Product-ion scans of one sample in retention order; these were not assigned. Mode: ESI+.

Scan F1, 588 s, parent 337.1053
```text
{80.9490, 19%}
{132.9609, 12%}
{156.1484, 19%}
{200.8570, 18%}
{200.9471, 25%}
{210.1929, 7%}
{219.0373, 5%}
{267.0929, 13%}
{270.9763, 17%}
{295.1699, 22%}
{295.2246, 17%}
{296.7260, 10%}
{304.3180, 27%}
{317.1927, 16%}
{320.2520, 28%}
{335.1740, 21%}
{335.2153, 24%}
{335.3063, 24%}
{337.1055, 100%}
```

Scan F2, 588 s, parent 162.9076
```text
{98.9553, 43%}
{114.9582, 100%}
{116.9684, 45%}
{117.9836, 50%}
{134.9627, 48%}
{162.9075, 55%}
```

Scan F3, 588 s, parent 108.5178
```text
{97.0111, 100%}
{98.5168, 88%}
```

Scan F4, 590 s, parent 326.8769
```text
{90.9753, 90%}
{99.0484, 32%}
{158.9655, 100%}
{158.9933, 25%}
{159.9674, 33%}
{160.9672, 22%}
{161.0656, 21%}
{174.8621, 32%}
{213.1026, 22%}
{230.8676, 30%}
{233.9224, 30%}
{243.8930, 35%}
{246.8825, 32%}
{247.0356, 22%}
{253.9005, 24%}
{256.8836, 21%}
{261.8973, 59%}
{264.8916, 23%}
{279.9080, 26%}
{280.9059, 26%}
{282.8254, 30%}
{325.2128, 24%}
```

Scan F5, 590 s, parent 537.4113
```text
{107.9803, 29%}
{133.0894, 26%}
{136.9563, 22%}
{184.8997, 35%}
{190.9028, 40%}
{199.8779, 23%}
{266.8267, 31%}
{284.8125, 35%}
{285.8188, 23%}
{302.8046, 25%}
{313.8629, 26%}
{334.8226, 28%}
{341.1967, 23%}
{355.1884, 23%}
{363.2741, 24%}
{420.7856, 27%}
{447.7181, 22%}
{464.7662, 28%}
{477.4387, 24%}
{507.8097, 23%}
{535.4214, 33%}
{537.4095, 100%}
```

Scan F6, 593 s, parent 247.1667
```text
{124.0850, 100%}
{125.0834, 51%}
{133.9764, 28%}
{135.1432, 38%}
{164.9108, 29%}
{166.0975, 21%}
{189.1082, 37%}
{204.1305, 46%}
{207.1666, 33%}
{223.0040, 55%}
{234.8206, 23%}
{247.1631, 86%}
```

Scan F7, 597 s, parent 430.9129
```text
{90.9751, 13%}
{96.8936, 16%}
{157.0787, 14%}
{158.9660, 11%}
{160.9669, 9%}
{224.7582, 7%}
{226.9514, 100%}
{227.1368, 7%}
{227.2258, 8%}
{227.9615, 12%}
{266.1739, 12%}
{289.1518, 9%}
{294.9383, 19%}
{302.7971, 9%}
{305.1540, 14%}
{311.2931, 10%}
{324.3308, 9%}
{342.9645, 13%}
{362.9250, 11%}
{363.9178, 9%}
{415.1275, 9%}
{429.2314, 12%}
```

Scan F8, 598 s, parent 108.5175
```text
{86.0051, 6%}
{87.0047, 18%}
{87.0258, 4%}
{88.0096, 6%}
{89.0046, 7%}
{92.0022, 5%}
{96.0131, 8%}
{97.0113, 9%}
{98.0139, 100%}
{98.0792, 5%}
{98.1245, 3%}
{105.9365, 5%}
```

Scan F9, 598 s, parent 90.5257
```text
{74.9370, 6%}
{77.9962, 8%}
{78.9983, 7%}
{79.0167, 47%}
{87.0036, 6%}
{87.8829, 7%}
{88.0040, 52%}
{88.0229, 100%}
{89.0013, 14%}
```

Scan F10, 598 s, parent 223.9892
```text
{98.9599, 24%}
{113.9649, 19%}
{113.9903, 20%}
{114.9561, 47%}
{115.9654, 19%}
{116.9732, 36%}
{117.9796, 27%}
{127.9746, 23%}
{132.9667, 22%}
{141.9567, 26%}
{143.9581, 100%}
{159.9432, 24%}
{161.9695, 63%}
{174.8987, 24%}
{177.9548, 20%}
{179.9823, 28%}
{182.9624, 34%}
{183.0106, 23%}
{184.9850, 100%}
{185.0211, 24%}
{200.9724, 69%}
{202.9755, 22%}
```

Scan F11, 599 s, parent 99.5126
```text
{74.9367, 10%}
{78.9975, 20%}
{87.0037, 74%}
{88.0040, 71%}
{88.0233, 26%}
{89.0013, 51%}
{96.0096, 43%}
{97.0103, 100%}
{98.0071, 41%}
```

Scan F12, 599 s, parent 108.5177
```text
{77.0775, 11%}
{86.0050, 12%}
{86.8997, 8%}
{87.0048, 73%}
{88.0022, 8%}
{89.0103, 8%}
{90.9459, 8%}
{91.0038, 11%}
{95.0280, 11%}
{96.0085, 36%}
{97.0104, 11%}
{98.0131, 100%}
{99.0107, 9%}
{100.0221, 9%}
{101.1026, 10%}
{102.9460, 8%}
{105.0146, 8%}
{105.9017, 6%}
```

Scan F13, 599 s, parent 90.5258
```text
{77.9982, 6%}
{78.9987, 10%}
{79.0171, 43%}
{82.0329, 9%}
{82.9954, 8%}
{87.0026, 30%}
{87.9295, 7%}
{88.0235, 100%}
{88.0469, 7%}
{89.0006, 9%}
{89.0253, 6%}
```

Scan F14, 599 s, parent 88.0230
```text
{74.9362, 90%}
{74.9955, 47%}
{76.9344, 48%}
{77.0007, 40%}
{77.9965, 100%}
{79.0164, 62%}
{79.0287, 12%}
{84.0029, 69%}
{86.0088, 68%}
```

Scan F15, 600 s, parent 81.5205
```text
{77.3430, 28%}
{79.0171, 100%}
{79.1472, 6%}
{79.3100, 8%}
{80.0180, 17%}
```

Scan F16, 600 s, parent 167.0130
```text
{84.9607, 82%}
{102.9681, 32%}
{108.0566, 18%}
{113.9606, 17%}
{120.0761, 16%}
{120.9469, 15%}
{124.0847, 14%}
{125.9860, 100%}
{126.9869, 17%}
{131.9267, 14%}
{134.9950, 18%}
{139.9667, 19%}
{140.9502, 18%}
{141.9730, 22%}
{142.9656, 15%}
{143.9971, 71%}
{144.9637, 14%}
{149.9583, 15%}
{154.0809, 20%}
{156.9767, 20%}
{162.0048, 37%}
{162.0306, 15%}
```

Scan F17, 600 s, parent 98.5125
```text
{77.9986, 6%}
{79.0182, 4%}
{82.9963, 2%}
{86.0061, 3%}
{87.0041, 100%}
{88.0034, 7%}
{88.0212, 7%}
{89.0087, 3%}
{90.0070, 5%}
{90.9456, 4%}
{95.0105, 4%}
{96.0095, 50%}
{97.0092, 14%}
```

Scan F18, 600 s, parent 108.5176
```text
{77.9964, 8%}
{83.9908, 3%}
{85.0050, 3%}
{86.0036, 16%}
{86.9664, 3%}
{87.0038, 100%}
{88.9521, 3%}
{90.9470, 13%}
{95.0092, 9%}
{96.0093, 30%}
{96.9738, 3%}
{97.0306, 3%}
{98.0150, 21%}
{99.0150, 3%}
{99.9637, 3%}
{105.0128, 4%}
{107.0010, 3%}
```

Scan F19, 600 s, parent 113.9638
```text
{90.0033, 12%}
{90.9466, 12%}
{100.9422, 7%}
{101.0066, 6%}
{101.0206, 6%}
{102.0065, 7%}
{102.9560, 6%}
{103.9488, 4%}
{105.9507, 8%}
{108.0131, 6%}
{111.0151, 8%}
{113.9640, 100%}
```

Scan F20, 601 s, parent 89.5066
```text
{77.9995, 15%}
{79.0180, 9%}
{82.9948, 6%}
{86.0050, 3%}
{87.0038, 100%}
{88.0031, 4%}
```

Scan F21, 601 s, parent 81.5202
```text
{77.8859, 7%}
{79.0182, 100%}
{80.0161, 23%}
```

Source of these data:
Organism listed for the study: Homo sapiens
Acquired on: maXis
Sample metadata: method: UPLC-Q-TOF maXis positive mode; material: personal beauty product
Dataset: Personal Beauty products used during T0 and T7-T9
